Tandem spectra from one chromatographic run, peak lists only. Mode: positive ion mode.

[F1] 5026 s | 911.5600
282.991 : 242 / 284.047 : 22 / 627.455 : 35 / 628.702 : 22 / 629.584 : 150 / 649.586 : 50 / 650.638 : 80 / 651.584 : 999 / 652.403 : 50 / 669.527 : 23

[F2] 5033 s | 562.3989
185.099 : 178 / 306.276 : 266 / 340.419 : 161 / 382.377 : 256 / 474.455 : 264 / 526.601 : 362 / 527.527 : 413 / 543.914 : 240 / 544.660 : 999 / 545.434 : 398

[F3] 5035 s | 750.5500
359.345 : 89 / 361.239 : 252 / 364.265 : 919 / 387.275 : 577 / 390.349 : 999 / 392.308 : 289 / 609.606 : 81 / 707.512 : 99 / 732.561 : 391 / 733.445 : 79

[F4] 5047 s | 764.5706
183.968 : 220 / 465.439 : 86 / 493.487 : 230 / 521.531 : 91 / 579.643 : 112 / 623.579 : 999 / 624.301 : 82 / 705.544 : 235 / 746.714 : 252 / 747.684 : 134

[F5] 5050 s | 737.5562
263.253 : 999 / 520.446 : 137 / 601.598 : 160 / 613.691 : 136 / 625.568 : 148 / 663.601 : 227 / 691.200 : 198 / 701.439 : 136 / 719.640 : 235 / 737.549 : 322

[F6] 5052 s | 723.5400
360.341 : 120 / 364.265 : 277 / 365.243 : 144 / 365.846 : 126 / 540.655 : 104 / 599.512 : 999 / 625.640 : 179 / 664.478 : 226 / 705.681 : 191 / 706.620 : 282

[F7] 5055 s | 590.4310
251.203 : 22 / 265.245 : 32 / 447.411 : 28 / 517.468 : 23 / 518.561 : 31 / 530.737 : 53 / 555.469 : 27 / 568.991 : 20 / 572.513 : 91 / 573.478 : 999

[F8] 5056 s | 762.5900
184.010 : 999 / 185.031 : 206 / 186.064 : 67 / 378.425 : 30 / 385.269 : 39 / 577.576 : 262 / 621.529 : 79 / 719.514 : 48 / 744.589 : 42 / 745.881 : 59

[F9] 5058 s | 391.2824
148.932 : 966 / 167.042 : 121 / 177.100 : 96 / 195.115 : 154 / 247.233 : 93 / 261.142 : 880 / 275.181 : 120 / 279.120 : 999 / 285.225 : 137 / 373.203 : 613

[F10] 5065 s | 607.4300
247.300 : 65 / 265.240 : 185 / 266.207 : 194 / 267.283 : 137 / 268.254 : 74 / 495.304 : 65 / 532.569 : 70 / 551.356 : 999 / 590.611 : 50 / 598.590 : 74

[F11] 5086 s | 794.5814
184.168 : 501 / 459.324 : 169 / 495.499 : 210 / 521.517 : 461 / 523.507 : 971 / 535.574 : 203 / 549.501 : 334 / 653.579 : 999 / 735.476 : 351 / 794.573 : 308

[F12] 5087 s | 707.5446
184.096 : 999 / 185.098 : 231 / 579.680 : 75 / 580.511 : 57 / 583.716 : 75 / 592.495 : 84 / 652.072 : 63 / 670.636 : 49 / 689.851 : 139 / 698.629 : 67

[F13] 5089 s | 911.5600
282.942 : 323 / 283.934 : 32 / 629.557 : 139 / 649.559 : 80 / 650.592 : 71 / 651.530 : 999 / 652.203 : 43 / 669.679 : 38

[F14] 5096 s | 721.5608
184.054 : 543 / 185.029 : 103 / 469.174 : 113 / 595.372 : 999 / 596.573 : 113 / 597.651 : 293 / 606.514 : 624 / 661.491 : 375 / 703.504 : 270 / 704.515 : 286

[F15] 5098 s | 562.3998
280.291 : 141 / 281.250 : 192 / 419.508 : 162 / 461.163 : 273 / 506.581 : 201 / 526.749 : 164 / 542.871 : 158 / 544.716 : 999 / 545.524 : 470 / 553.906 : 202

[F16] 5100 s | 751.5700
362.256 : 237 / 364.305 : 850 / 365.338 : 776 / 388.387 : 344 / 390.282 : 773 / 391.271 : 649 / 392.299 : 394 / 610.670 : 316 / 627.564 : 377 / 733.501 : 999

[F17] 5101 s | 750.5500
359.372 : 77 / 361.370 : 266 / 364.246 : 999 / 387.330 : 592 / 390.263 : 871 / 392.304 : 273 / 609.656 : 150 / 707.602 : 87 / 732.577 : 315 / 733.509 : 83

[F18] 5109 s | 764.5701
184.114 : 278 / 378.346 : 249 / 387.285 : 205 / 507.519 : 168 / 521.515 : 143 / 623.496 : 999 / 663.639 : 177 / 705.496 : 153 / 721.436 : 165 / 746.828 : 540

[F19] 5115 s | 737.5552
155.018 : 100 / 263.207 : 999 / 379.419 : 106 / 466.300 : 145 / 475.424 : 118 / 519.372 : 126 / 613.695 : 108 / 663.662 : 372 / 719.660 : 235 / 720.530 : 177

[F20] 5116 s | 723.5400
328.337 : 87 / 364.408 : 210 / 577.621 : 97 / 599.511 : 999 / 600.749 : 113 / 608.616 : 81 / 625.639 : 114 / 664.542 : 275 / 705.725 : 167 / 706.570 : 334

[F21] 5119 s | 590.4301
291.327 : 25 / 410.872 : 29 / 473.481 : 25 / 503.340 : 28 / 516.557 : 25 / 530.031 : 48 / 535.275 : 24 / 572.621 : 130 / 573.412 : 999 / 582.092 : 27

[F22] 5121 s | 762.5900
184.033 : 999 / 185.037 : 166 / 186.125 : 56 / 475.364 : 35 / 519.167 : 37 / 577.560 : 197 / 621.579 : 33 / 719.584 : 62 / 744.452 : 45 / 745.385 : 43

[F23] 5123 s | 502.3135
299.300 : 26 / 305.178 : 23 / 361.338 : 78 / 372.272 : 24 / 415.381 : 55 / 428.217 : 50 / 484.107 : 225 / 485.344 : 999 / 485.964 : 49 / 494.090 : 54

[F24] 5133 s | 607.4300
151.186 : 58 / 265.274 : 175 / 266.238 : 224 / 267.311 : 200 / 268.273 : 81 / 322.357 : 81 / 495.343 : 107 / 532.678 : 52 / 551.356 : 999 / 598.772 : 134

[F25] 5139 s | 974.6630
627.617 : 999 / 655.901 : 236 / 675.943 : 249 / 689.696 : 198 / 843.540 : 231 / 916.589 : 214 / 940.869 : 263 / 955.803 : 212 / 957.847 : 522 / 963.251 : 466

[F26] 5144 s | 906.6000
577.518 : 145 / 603.559 : 145 / 605.639 : 457 / 607.648 : 184 / 627.841 : 143 / 646.607 : 163 / 747.451 : 244 / 821.600 : 999 / 888.785 : 197 / 889.880 : 309

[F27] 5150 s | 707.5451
184.009 : 999 / 185.055 : 145 / 186.074 : 51 / 561.519 : 40 / 566.498 : 33 / 580.602 : 65 / 581.469 : 78 / 592.388 : 55 / 647.319 : 41 / 689.503 : 53

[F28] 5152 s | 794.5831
184.091 : 617 / 521.537 : 445 / 523.552 : 933 / 535.561 : 427 / 549.552 : 460 / 551.650 : 167 / 653.666 : 999 / 735.597 : 446 / 776.673 : 269 / 777.720 : 205

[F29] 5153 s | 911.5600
282.958 : 280 / 627.505 : 20 / 629.670 : 167 / 649.615 : 56 / 650.562 : 89 / 651.546 : 999

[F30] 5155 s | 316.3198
159.208 : 36 / 170.105 : 40 / 222.094 : 38 / 242.290 : 39 / 243.109 : 35 / 256.267 : 150 / 270.237 : 80 / 298.252 : 114 / 299.150 : 170 / 316.323 : 999

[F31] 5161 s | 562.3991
279.263 : 195 / 282.244 : 114 / 308.241 : 179 / 320.385 : 132 / 338.307 : 107 / 388.315 : 113 / 390.403 : 119 / 430.904 : 122 / 544.669 : 999 / 545.470 : 238

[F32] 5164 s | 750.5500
309.328 : 54 / 359.282 : 63 / 361.264 : 223 / 364.245 : 999 / 387.292 : 475 / 390.308 : 986 / 392.338 : 295 / 609.506 : 126 / 707.631 : 55 / 732.534 : 473

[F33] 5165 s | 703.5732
184.017 : 999 / 339.344 : 35 / 364.360 : 111 / 365.219 : 90 / 605.615 : 46 / 685.587 : 154

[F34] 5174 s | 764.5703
183.970 : 148 / 378.207 : 339 / 493.449 : 390 / 507.435 : 82 / 521.473 : 255 / 579.668 : 130 / 623.508 : 999 / 705.423 : 240 / 746.881 : 225 / 747.717 : 107

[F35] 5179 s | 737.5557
263.180 : 999 / 457.331 : 125 / 475.348 : 183 / 520.345 : 142 / 601.629 : 158 / 613.625 : 221 / 625.494 : 124 / 679.216 : 116 / 719.641 : 205 / 720.572 : 154

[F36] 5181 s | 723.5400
249.188 : 47 / 364.367 : 119 / 577.695 : 84 / 599.548 : 999 / 608.421 : 52 / 625.599 : 81 / 663.427 : 42 / 664.571 : 240 / 705.629 : 139 / 706.580 : 122

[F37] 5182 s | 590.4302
291.249 : 33 / 366.262 : 27 / 427.335 : 45 / 470.428 : 34 / 515.525 : 29 / 527.270 : 33 / 530.157 : 90 / 559.964 : 36 / 572.596 : 145 / 573.442 : 999

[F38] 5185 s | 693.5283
184.175 : 330 / 231.134 : 300 / 309.295 : 305 / 325.358 : 245 / 514.872 : 369 / 528.162 : 639 / 618.106 : 223 / 633.588 : 230 / 675.596 : 999 / 676.581 : 228

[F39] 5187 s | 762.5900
184.016 : 999 / 184.971 : 131 / 185.982 : 61 / 577.530 : 221 / 621.604 : 27 / 744.879 : 25

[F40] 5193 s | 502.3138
361.262 : 121 / 365.197 : 22 / 371.446 : 21 / 407.169 : 22 / 441.204 : 22 / 446.465 : 38 / 485.381 : 999

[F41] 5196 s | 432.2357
154.126 : 110 / 312.328 : 82 / 318.996 : 129 / 320.886 : 218 / 322.878 : 163 / 348.841 : 80 / 413.389 : 68 / 414.221 : 216 / 415.321 : 999 / 416.484 : 80

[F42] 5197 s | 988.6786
413.155 : 273 / 605.434 : 236 / 627.839 : 768 / 629.509 : 348 / 689.755 : 437 / 691.850 : 295 / 903.791 : 999 / 931.681 : 282 / 970.026 : 358 / 971.997 : 704

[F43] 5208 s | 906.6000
578.431 : 192 / 581.548 : 149 / 604.646 : 79 / 605.731 : 514 / 607.655 : 455 / 624.655 : 259 / 649.693 : 88 / 821.657 : 999 / 889.499 : 199 / 890.953 : 116

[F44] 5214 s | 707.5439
183.973 : 999 / 185.095 : 146 / 451.255 : 54 / 481.379 : 201 / 561.542 : 41 / 581.505 : 122 / 583.687 : 45 / 652.547 : 53 / 689.609 : 184 / 690.491 : 100

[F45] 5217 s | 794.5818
184.056 : 576 / 459.240 : 246 / 521.482 : 347 / 523.478 : 759 / 535.524 : 151 / 549.578 : 427 / 551.618 : 136 / 653.571 : 999 / 735.633 : 204 / 777.649 : 187

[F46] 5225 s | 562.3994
293.304 : 256 / 326.167 : 171 / 351.307 : 271 / 416.245 : 209 / 458.235 : 260 / 520.320 : 206 / 526.626 : 178 / 527.506 : 196 / 544.614 : 999 / 545.480 : 409

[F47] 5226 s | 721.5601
184.078 : 598 / 343.148 : 60 / 469.301 : 108 / 595.411 : 999 / 596.394 : 76 / 597.478 : 221 / 606.467 : 568 / 661.535 : 276 / 685.654 : 62 / 704.408 : 360

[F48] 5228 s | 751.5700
362.340 : 404 / 364.214 : 999 / 365.323 : 617 / 387.381 : 352 / 388.333 : 605 / 390.279 : 726 / 391.323 : 522 / 393.431 : 370 / 610.588 : 356 / 733.573 : 522

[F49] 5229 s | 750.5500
359.157 : 67 / 361.255 : 146 / 364.313 : 999 / 365.306 : 132 / 387.318 : 527 / 390.332 : 717 / 392.300 : 290 / 609.501 : 150 / 626.637 : 84 / 732.795 : 442

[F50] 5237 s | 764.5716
183.996 : 156 / 387.380 : 257 / 465.356 : 174 / 493.489 : 530 / 507.556 : 152 / 623.541 : 999 / 705.620 : 317 / 746.321 : 229 / 747.185 : 255 / 747.843 : 163

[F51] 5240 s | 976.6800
629.886 : 904 / 745.691 : 497 / 814.845 : 588 / 840.726 : 571 / 845.739 : 405 / 859.667 : 497 / 891.666 : 789 / 949.675 : 999 / 958.723 : 498 / 960.028 : 389

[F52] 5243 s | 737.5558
184.126 : 145 / 263.212 : 999 / 301.350 : 123 / 302.269 : 110 / 601.596 : 167 / 612.523 : 116 / 613.562 : 243 / 663.475 : 272 / 719.575 : 306 / 720.527 : 263

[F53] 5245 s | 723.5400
249.306 : 119 / 364.315 : 264 / 577.671 : 160 / 597.374 : 167 / 599.644 : 999 / 625.663 : 122 / 633.528 : 125 / 664.596 : 205 / 705.622 : 244 / 706.611 : 330

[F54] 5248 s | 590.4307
247.172 : 32 / 291.256 : 56 / 327.129 : 29 / 427.363 : 33 / 432.451 : 28 / 529.755 : 54 / 530.873 : 76 / 572.407 : 136 / 573.518 : 999 / 574.452 : 35

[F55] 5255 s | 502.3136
264.279 : 39 / 359.341 : 24 / 361.323 : 240 / 415.171 : 83 / 431.332 : 27 / 441.311 : 47 / 441.987 : 23 / 484.390 : 95 / 485.421 : 999 / 494.434 : 42

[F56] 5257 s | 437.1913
254.939 : 46 / 301.273 : 87 / 322.821 : 30 / 351.082 : 32 / 395.345 : 30 / 401.230 : 48 / 419.397 : 213 / 420.337 : 42 / 428.305 : 35 / 437.191 : 999

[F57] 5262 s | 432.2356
301.098 : 40 / 321.012 : 122 / 322.912 : 58 / 335.874 : 51 / 344.124 : 41 / 361.196 : 69 / 383.077 : 27 / 390.305 : 28 / 414.322 : 190 / 415.314 : 999

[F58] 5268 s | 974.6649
382.386 : 165 / 627.658 : 285 / 654.653 : 467 / 655.670 : 999 / 675.734 : 355 / 703.700 : 177 / 789.497 : 334 / 838.618 : 395 / 843.620 : 296 / 889.792 : 631

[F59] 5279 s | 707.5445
184.051 : 999 / 185.154 : 107 / 451.324 : 61 / 565.626 : 70 / 580.455 : 89 / 583.475 : 65 / 592.530 : 104 / 619.496 : 62 / 689.562 : 85 / 690.542 : 83

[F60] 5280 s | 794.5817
184.038 : 501 / 198.995 : 135 / 521.523 : 247 / 523.483 : 967 / 535.635 : 193 / 549.546 : 211 / 551.597 : 162 / 653.661 : 999 / 735.580 : 230 / 777.145 : 335

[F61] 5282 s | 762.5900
184.025 : 999 / 185.005 : 187 / 186.068 : 68 / 378.449 : 33 / 577.650 : 309 / 621.548 : 79 / 719.560 : 49 / 744.224 : 59 / 745.202 : 49 / 745.863 : 36

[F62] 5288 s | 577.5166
135.126 : 38 / 165.153 : 45 / 237.248 : 46 / 239.214 : 343 / 247.249 : 107 / 265.219 : 508 / 321.238 : 161 / 503.568 : 110 / 569.088 : 56 / 577.522 : 999

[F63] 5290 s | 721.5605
184.106 : 569 / 185.056 : 164 / 469.351 : 164 / 592.400 : 175 / 595.367 : 989 / 597.678 : 354 / 606.514 : 999 / 661.561 : 833 / 704.549 : 942 / 709.527 : 195

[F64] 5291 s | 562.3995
265.271 : 371 / 327.277 : 222 / 335.333 : 259 / 380.223 : 306 / 426.306 : 293 / 484.341 : 211 / 502.426 : 392 / 521.010 : 205 / 544.705 : 911 / 545.461 : 999

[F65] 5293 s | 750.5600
361.306 : 336 / 364.282 : 999 / 366.292 : 61 / 387.342 : 462 / 390.252 : 666 / 392.370 : 316 / 609.520 : 69 / 627.700 : 115 / 707.574 : 203 / 732.566 : 516

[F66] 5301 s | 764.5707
378.280 : 247 / 491.517 : 180 / 493.504 : 216 / 579.537 : 153 / 623.583 : 999 / 659.902 : 140 / 705.599 : 229 / 707.560 : 135 / 746.693 : 242 / 747.553 : 137

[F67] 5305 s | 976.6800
631.657 : 760 / 649.895 : 435 / 653.497 : 578 / 657.799 : 635 / 738.716 : 746 / 845.586 : 615 / 892.167 : 580 / 918.603 : 631 / 934.036 : 520 / 959.864 : 999

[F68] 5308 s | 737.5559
245.133 : 136 / 263.252 : 999 / 313.195 : 149 / 465.481 : 125 / 519.478 : 125 / 583.615 : 158 / 613.761 : 138 / 663.542 : 144 / 719.643 : 706 / 720.599 : 169

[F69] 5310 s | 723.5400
249.242 : 88 / 364.395 : 116 / 597.485 : 191 / 599.662 : 999 / 608.617 : 63 / 625.586 : 83 / 663.655 : 85 / 664.653 : 219 / 705.680 : 60 / 706.699 : 216

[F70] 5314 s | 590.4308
255.266 : 62 / 327.354 : 31 / 377.204 : 31 / 427.496 : 38 / 447.290 : 53 / 521.321 : 24 / 531.256 : 29 / 560.583 : 25 / 572.622 : 128 / 573.454 : 999

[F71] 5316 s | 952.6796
348.261 : 205 / 549.429 : 282 / 605.669 : 463 / 651.689 : 367 / 652.618 : 208 / 821.674 : 349 / 867.663 : 670 / 870.475 : 206 / 934.893 : 530 / 935.853 : 999

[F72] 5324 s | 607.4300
248.265 : 60 / 265.258 : 207 / 266.290 : 182 / 267.222 : 140 / 268.320 : 71 / 322.236 : 94 / 495.381 : 114 / 551.288 : 999 / 589.882 : 92 / 598.677 : 84

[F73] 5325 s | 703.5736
184.030 : 999 / 184.835 : 32 / 339.346 : 39 / 340.396 : 50 / 364.346 : 61 / 365.320 : 32 / 605.621 : 37 / 685.652 : 220 / 686.544 : 36 / 695.443 : 52

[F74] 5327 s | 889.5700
283.062 : 460 / 505.309 : 320 / 590.603 : 214 / 627.575 : 348 / 628.720 : 193 / 629.596 : 999 / 758.731 : 730 / 804.775 : 282 / 871.700 : 250 / 872.477 : 252

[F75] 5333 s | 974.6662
351.239 : 177 / 605.871 : 244 / 627.634 : 661 / 655.606 : 854 / 675.816 : 252 / 677.765 : 281 / 785.596 : 185 / 843.569 : 999 / 889.782 : 198 / 964.872 : 285

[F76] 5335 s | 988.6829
605.703 : 272 / 629.686 : 265 / 655.834 : 226 / 659.692 : 195 / 689.955 : 136 / 705.769 : 171 / 903.575 : 999 / 906.430 : 164 / 942.555 : 179 / 971.763 : 287

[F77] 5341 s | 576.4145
265.262 : 257 / 321.393 : 283 / 322.262 : 280 / 340.386 : 213 / 440.186 : 212 / 471.356 : 221 / 502.388 : 456 / 541.648 : 375 / 558.704 : 999 / 559.414 : 889

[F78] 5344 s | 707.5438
184.062 : 999 / 185.066 : 98 / 186.192 : 55 / 238.957 : 47 / 573.021 : 85 / 578.479 : 47 / 592.611 : 109 / 689.619 : 216 / 690.346 : 169 / 695.548 : 81

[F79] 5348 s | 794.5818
132.138 : 47 / 146.980 : 32 / 175.863 : 26 / 184.073 : 999 / 197.223 : 26 / 198.973 : 103 / 209.822 : 27 / 243.815 : 26 / 456.812 : 26 / 653.546 : 46

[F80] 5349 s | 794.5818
184.022 : 413 / 457.309 : 150 / 495.480 : 146 / 521.500 : 318 / 523.539 : 679 / 549.544 : 395 / 551.550 : 140 / 653.613 : 999 / 735.607 : 372 / 776.715 : 136

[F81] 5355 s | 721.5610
184.017 : 739 / 185.082 : 264 / 595.364 : 943 / 597.812 : 186 / 606.458 : 999 / 609.402 : 130 / 623.543 : 132 / 661.486 : 349 / 704.538 : 440 / 705.692 : 108

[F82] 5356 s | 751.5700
364.345 : 705 / 365.276 : 480 / 387.363 : 233 / 388.351 : 504 / 390.305 : 434 / 391.302 : 569 / 392.372 : 272 / 393.411 : 290 / 610.734 : 222 / 733.610 : 999

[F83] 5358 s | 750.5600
361.337 : 124 / 364.244 : 999 / 365.306 : 66 / 387.275 : 418 / 390.287 : 708 / 392.206 : 278 / 609.585 : 117 / 626.622 : 80 / 732.669 : 519 / 733.774 : 70

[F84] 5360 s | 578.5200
239.264 : 155 / 240.277 : 70 / 247.257 : 69 / 265.272 : 198 / 266.281 : 175 / 322.256 : 77 / 504.610 : 73 / 560.547 : 70 / 569.934 : 163 / 578.523 : 999

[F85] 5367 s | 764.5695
184.095 : 311 / 378.257 : 262 / 521.636 : 151 / 579.621 : 152 / 603.502 : 109 / 623.596 : 999 / 629.171 : 211 / 705.572 : 135 / 742.947 : 111 / 746.584 : 290

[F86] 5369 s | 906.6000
287.014 : 250 / 578.305 : 235 / 604.685 : 222 / 605.711 : 656 / 606.690 : 210 / 607.714 : 296 / 650.479 : 197 / 697.529 : 141 / 821.522 : 999 / 889.790 : 480

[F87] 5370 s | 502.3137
361.310 : 55 / 371.427 : 62 / 395.159 : 48 / 431.247 : 63 / 442.285 : 53 / 443.295 : 63 / 446.372 : 57 / 484.388 : 113 / 485.404 : 999 / 493.255 : 90

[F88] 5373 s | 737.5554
263.311 : 999 / 475.412 : 131 / 519.298 : 335 / 601.606 : 196 / 650.353 : 116 / 664.602 : 114 / 694.614 : 161 / 701.990 : 168 / 719.907 : 801 / 720.571 : 132

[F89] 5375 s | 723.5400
249.206 : 234 / 365.248 : 115 / 596.479 : 102 / 599.565 : 999 / 608.503 : 107 / 625.563 : 161 / 663.189 : 123 / 664.608 : 222 / 705.784 : 212 / 706.640 : 262

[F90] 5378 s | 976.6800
629.573 : 446 / 631.663 : 470 / 656.670 : 249 / 657.705 : 960 / 782.562 : 210 / 845.761 : 999 / 859.657 : 647 / 941.503 : 325 / 958.033 : 290 / 958.853 : 321

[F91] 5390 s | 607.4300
247.266 : 78 / 265.230 : 259 / 266.226 : 328 / 267.260 : 177 / 268.289 : 200 / 322.374 : 114 / 495.339 : 102 / 532.524 : 91 / 551.381 : 999 / 598.412 : 90

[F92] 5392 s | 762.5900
184.014 : 999 / 185.085 : 329 / 186.073 : 65 / 378.419 : 36 / 574.431 : 32 / 577.507 : 472 / 621.622 : 60 / 720.870 : 30 / 744.941 : 63 / 745.617 : 108

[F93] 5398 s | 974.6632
303.943 : 195 / 627.797 : 197 / 654.684 : 270 / 655.680 : 999 / 691.488 : 187 / 705.752 : 212 / 843.572 : 348 / 857.916 : 216 / 886.432 : 274 / 933.341 : 297

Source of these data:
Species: Homo sapiens
Mass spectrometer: LTQ Orbitrap Velos
Study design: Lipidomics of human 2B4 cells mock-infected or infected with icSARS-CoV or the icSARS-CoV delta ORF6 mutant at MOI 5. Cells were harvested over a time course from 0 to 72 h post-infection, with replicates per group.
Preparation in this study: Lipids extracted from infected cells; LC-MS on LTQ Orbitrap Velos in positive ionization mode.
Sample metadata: material: cells; strain: 2B4; dose: MOI 5; time: 24 h post-infection; method: lipidomics, positive ionization, LTQ Orbitrap Velos; treatment: mock infection
Dataset: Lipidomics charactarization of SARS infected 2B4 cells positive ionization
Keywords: proteomics
